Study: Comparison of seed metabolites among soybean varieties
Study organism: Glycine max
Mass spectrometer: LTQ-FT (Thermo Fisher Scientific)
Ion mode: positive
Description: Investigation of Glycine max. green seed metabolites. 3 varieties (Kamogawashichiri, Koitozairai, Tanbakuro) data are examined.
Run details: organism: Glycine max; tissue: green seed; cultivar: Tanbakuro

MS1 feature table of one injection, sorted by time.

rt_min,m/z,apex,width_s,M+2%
0.30,563.332,1.2e3,73,-
0.34,199.029,9.9e2,39,-
0.39,378.016,2.1e3,31,-
0.43,224.186,1.5e3,23,-
0.43,1103.618,7.3e2,28,-
0.48,811.920,2.5e3,281,-
0.48,267.236,7.8e2,25,-
0.53,1119.778,1.5e3,60,-
0.58,810.396,1.8e3,36,-
0.62,1120.697,9.8e2,70,-
0.67,266.233,1.9e3,11,-
0.67,294.264,9.0e2,113,-
0.72,469.354,2.0e3,74,-
0.72,198.185,9.2e2,48,-
0.72,608.273,8.2e2,174,-
0.76,376.019,1.8e3,75,91
0.76,607.265,7.6e2,57,-
0.81,236.185,1.1e3,28,-
0.89,224.186,1.0e3,36,-
0.94,1103.708,2.1e3,276,-
1.05,378.016,1.8e3,23,-
1.05,540.947,1.8e3,60,-
1.09,266.234,1.3e3,12,-
1.09,377.043,1.0e3,50,-
1.09,1133.745,8.9e2,15,-
1.19,1101.824,8.5e2,198,-
1.19,559.353,7.2e2,120,-
1.23,381.036,1.4e3,59,-
1.23,470.358,7.5e2,93,-
1.23,641.271,7.1e2,48,-
1.28,199.029,7.4e2,35,-
1.33,266.234,1.6e3,14,-
1.52,810.393,1.3e3,93,-
1.52,236.184,9.4e2,48,-
1.52,381.035,8.3e2,12,-
1.58,378.016,1.3e3,43,-
1.58,1119.856,7.4e2,38,-
1.63,267.236,7.1e2,27,-
1.67,609.269,1.1e3,18,-
1.77,540.613,1.6e3,67,-
1.87,1119.778,1.1e3,136,-
1.92,249.206,1.0e3,61,-
2.13,380.032,5.1e3,46,-
2.13,198.185,8.6e2,73,-
2.24,1132.741,8.3e2,128,-
2.24,377.043,7.0e2,44,-
2.29,236.184,1.1e3,73,-
2.44,266.233,7.7e2,21,-
2.69,436.343,7.6e2,114,-
2.79,380.032,5.0e3,36,-
2.79,812.420,7.4e2,39,-
2.79,304.642,7.2e2,51,-
2.89,1118.855,7.4e2,157,-
2.94,235.177,1.3e3,48,-
2.99,378.016,1.1e3,18,-
3.04,324.207,7.1e2,57,-
3.14,1119.695,1.2e3,39,-
3.19,378.016,1.3e3,12,-
3.29,198.185,7.1e2,69,-
3.34,609.268,1.3e3,57,-
3.34,810.898,1.3e3,36,-
3.39,376.019,1.3e3,101,-
3.49,1148.763,8.3e2,118,-
3.49,611.287,7.9e2,90,-
3.49,812.419,7.5e2,60,-
3.59,551.352,2.7e3,109,-
3.65,249.206,1.0e3,70,-
3.69,469.354,1.6e3,127,-
3.75,376.019,1.1e3,12,-
3.80,1119.696,1.3e3,57,-
3.80,641.271,7.1e2,70,-
3.84,380.032,4.8e3,60,-
3.84,1121.731,7.0e2,57,-
3.90,198.185,7.5e2,58,-
3.95,378.016,1.2e3,12,-
4.00,811.922,1.6e3,30,-
4.10,570.828,7.9e2,24,-
4.20,540.947,1.3e3,51,-
4.20,266.233,7.9e2,97,-
4.30,378.016,1.3e3,36,-
4.30,376.019,1.2e3,42,-
4.30,381.036,1.1e3,120,-
4.35,552.355,8.8e2,79,-
4.45,380.032,4.6e3,36,-
4.45,249.206,9.1e2,24,-
4.50,810.899,1.1e3,47,-
4.55,541.282,8.6e2,24,-
4.60,436.343,1.1e3,42,-
4.65,266.232,9.7e2,21,-
4.70,551.854,1.7e3,76,-
4.70,235.184,9.6e2,35,-
4.80,563.837,1.7e3,12,-
4.87,609.270,2.2e3,9,-
4.91,265.018,4.3e3,19,-
4.91,265.010,3.7e3,19,-
4.95,241.999,3.6e3,21,-
4.98,610.259,2.1e3,15,-
5.01,562.312,3.4e3,19,-
5.01,625.250,2.0e3,23,-
5.01,609.264,1.8e3,20,-
5.04,423.955,4.5e3,19,-
5.04,265.011,4.4e3,10,-
5.04,265.020,3.0e3,19,-
5.07,265.006,3.3e3,19,-
5.07,197.042,3.2e3,16,-
5.07,197.038,2.4e3,19,-
5.07,192.064,2.4e3,16,-
5.19,235.181,4.8e3,35,-
5.19,376.028,1.4e3,19,-
5.19,379.039,1.4e3,17,-
5.19,376.048,7.8e2,14,-
5.23,1101.783,1.9e3,11,-
5.23,810.943,8.7e2,17,-
5.28,391.285,3.7e3,11,-
5.28,1101.613,1.8e3,11,-
5.28,1101.745,1.7e3,11,-
5.28,1101.533,1.5e3,11,-
5.38,381.036,7.6e2,17,-
5.50,1139.564,3.6e3,21,-
5.55,287.162,3.7e3,17,-
5.66,374.800,2.8e3,11,-
5.66,458.779,2.3e3,16,-
5.87,376.037,3.0e3,11,-
5.98,148.059,2.4e3,15,-
6.02,148.058,2.0e3,15,-
6.20,324.120,4.2e3,9,-
6.24,681.231,3.5e3,11,-
6.28,490.187,4.8e3,18,-
6.28,810.918,4.4e3,33,-
6.28,519.198,3.8e3,11,-
6.28,490.194,3.5e3,13,-
6.28,519.167,2.2e3,11,-
6.28,490.203,1.5e3,17,-
6.31,519.159,4.5e3,9,-
6.35,432.146,4.5e3,9,-
6.35,475.178,4.2e3,15,-
6.35,378.036,3.4e3,15,-
6.35,433.188,1.4e3,10,-
6.35,360.132,1.3e3,8,-
6.39,1130.421,4.2e3,6,-
6.39,774.247,2.2e3,13,-
6.39,774.332,2.2e3,10,-
6.39,774.312,2.2e3,28,-
6.39,1101.746,1.3e3,17,-
6.39,594.240,1.1e3,31,-
6.42,756.279,2.2e3,8,-
6.42,325.098,2.1e3,13,-
6.42,432.191,1.9e3,24,-
6.42,381.065,1.1e3,10,-
6.46,381.069,4.8e3,15,-
6.46,432.185,4.6e3,22,-
6.46,343.123,3.9e3,13,-
6.46,325.105,3.7e3,13,-
6.46,667.229,3.7e3,10,-
6.46,325.102,2.8e3,15,-
6.46,1369.476,2.2e3,11,-
6.46,476.198,2.1e3,24,-
6.46,847.292,1.9e3,8,-
6.49,487.166,4.8e3,13,-
6.49,325.117,4.5e3,13,-
6.49,381.089,3.9e3,15,-
6.49,325.120,2.4e3,15,-
6.49,264.074,2.1e3,13,-
6.49,264.076,1.5e3,11,-
6.49,381.095,1.3e3,13,-
6.49,190.538,1.2e3,24,-
6.52,503.208,2.3e3,11,-
6.52,523.186,2.2e3,13,-
6.52,264.067,2.1e3,13,-
6.52,162.075,1.6e3,11,-
6.56,458.173,2.6e3,9,-
6.56,252.095,2.3e3,7,-
6.56,458.195,2.2e3,9,-
6.60,162.076,3.7e3,11,-
6.60,846.261,3.5e3,9,-
6.60,846.338,3.1e3,9,-
6.60,252.094,2.8e3,11,-
6.60,1188.388,2.7e3,11,-
6.60,1188.484,2.5e3,9,-
6.60,343.126,1.2e3,15,-
6.60,1102.622,1.2e3,24,-
6.64,378.042,1.0e3,26,-
6.67,522.203,3.5e3,14,-
6.67,543.132,2.5e3,7,-
6.67,1044.306,1.3e3,11,-
6.67,666.232,1.3e3,9,-
6.71,1044.383,4.4e3,16,-
6.71,360.144,1.9e3,26,-
6.71,361.154,1.9e3,12,-
6.75,832.294,3.8e3,14,-
6.75,360.155,3.0e3,33,-
6.75,360.141,3.0e3,29,-
6.75,702.232,2.9e3,14,-
6.75,1065.312,2.7e3,9,-
6.75,723.161,2.1e3,18,-
6.75,1141.662,1.9e3,12,-
6.75,391.285,1.9e3,9,-
6.75,360.160,1.8e3,31,-
6.75,490.161,1.4e3,20,-
6.75,702.301,1.1e3,9,-
